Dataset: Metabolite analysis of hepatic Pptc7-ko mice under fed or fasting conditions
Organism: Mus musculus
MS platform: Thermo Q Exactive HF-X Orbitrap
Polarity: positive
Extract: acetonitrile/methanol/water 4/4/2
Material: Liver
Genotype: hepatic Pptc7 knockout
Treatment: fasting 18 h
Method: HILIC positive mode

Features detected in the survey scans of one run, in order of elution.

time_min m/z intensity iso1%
22.46 438.3780 3.7e5 -
22.48 111.0918 9.0e5 -
22.48 90.0553 4.3e5 -
22.49 147.0761 6.5e5 -
22.52 414.2144 5.6e5 -
22.58 116.0707 3.4e5 -
22.59 230.1395 5.2e5 -
22.59 158.0961 3.6e5 -
22.60 138.1275 2.9e6 -
22.60 777.5140 9.8e5 -
22.60 270.2421 6.5e5 -
22.60 194.0842 6.1e5 -
22.60 799.5099 4.5e5 -
22.60 272.2577 3.7e5 -
22.61 750.5211 4.4e5 -
22.70 694.4945 5.6e5 -
22.71 90.0917 6.9e5 -
22.78 86.0969 1.5e6 -
22.78 224.8918 4.9e5 -
22.81 482.4043 4.6e5 -
22.81 394.8467 4.0e5 -
22.82 199.9986 9.7e5 -
22.83 293.8952 1.1e6 -
22.83 106.0459 8.9e5 -
22.83 205.9434 4.4e5 -
22.85 277.9214 1.5e6 -
22.85 192.9441 1.5e6 -
22.85 362.8986 1.0e6 -
22.85 165.0506 6.0e5 13
22.85 463.8503 4.2e5 -
22.87 190.0195 6.5e5 -
22.88 144.9819 3.1e6 5
22.88 233.9705 6.2e5 -
22.88 447.8762 5.2e5 -
22.92 378.8726 7.7e5 -
22.93 208.9179 1.0e6 -
22.94 181.0281 8.7e5 -
22.98 199.0008 3.3e5 -
22.99 69.0453 6.0e5 -
23.01 101.0712 3.7e6 -
23.01 112.0870 1.9e6 -
23.01 74.0605 1.5e6 -
23.01 115.0866 7.9e5 -
23.03 96.0559 3.5e6 4
23.03 124.0505 1.9e6 -
23.03 71.0609 1.4e6 -
23.03 197.1028 1.2e6 8
23.03 194.1158 9.5e5 10
23.03 141.0655 7.7e5 -
23.03 97.0525 4.3e5 -
23.03 124.1761 4.0e5 -
23.04 123.0553 4.0e6 8
23.04 121.0634 3.7e6 7
23.04 109.0762 1.8e6 6
23.04 100.0633 1.6e6 -
23.04 152.0815 1.5e6 7
23.04 72.0449 1.1e6 -
23.04 154.0972 9.6e5 -
23.04 160.0740 8.6e5 -
23.04 93.0450 8.4e5 -
23.04 127.0865 6.6e5 -
23.04 239.1132 3.7e5 -
23.04 178.0844 3.5e5 -
23.05 166.0972 2.3e6 -
23.05 200.0926 1.7e6 12
23.05 175.0974 1.6e6 -
23.05 243.1347 1.3e6 17
23.05 220.1188 8.7e5 -
23.05 139.0975 7.8e5 -
23.05 165.1132 7.0e5 -
23.05 177.1130 6.6e5 -
23.05 214.1082 3.6e5 -
23.05 165.0894 3.5e5 -
23.05 229.1190 3.3e5 -
23.06 153.0893 3.4e6 6
23.06 196.1189 6.6e5 -
23.06 262.1292 5.2e5 -
23.06 216.1239 3.6e5 -
23.07 112.0632 4.2e6 -
23.07 148.0866 2.7e6 -
23.07 74.0606 1.8e6 -
23.07 159.0662 8.2e5 -
23.07 82.0422 5.9e5 -
23.07 188.0927 5.1e5 -
23.07 135.0663 4.7e5 -
23.07 193.1080 4.7e5 -
23.08 137.0819 3.4e6 -
23.08 97.0763 3.3e6 -
23.08 100.0633 1.5e6 -
23.08 177.0766 4.1e5 -
23.09 111.0791 4.0e6 -
23.09 105.0449 1.9e6 -
23.09 174.0896 1.7e6 -
23.09 189.1131 1.2e6 -
23.09 177.1023 4.8e5 -
23.09 268.1032 4.4e5 -
23.09 123.9966 4.2e5 -
23.10 279.1584 8.5e5 -
23.10 173.0818 6.2e5 -
23.10 191.0923 6.1e5 -
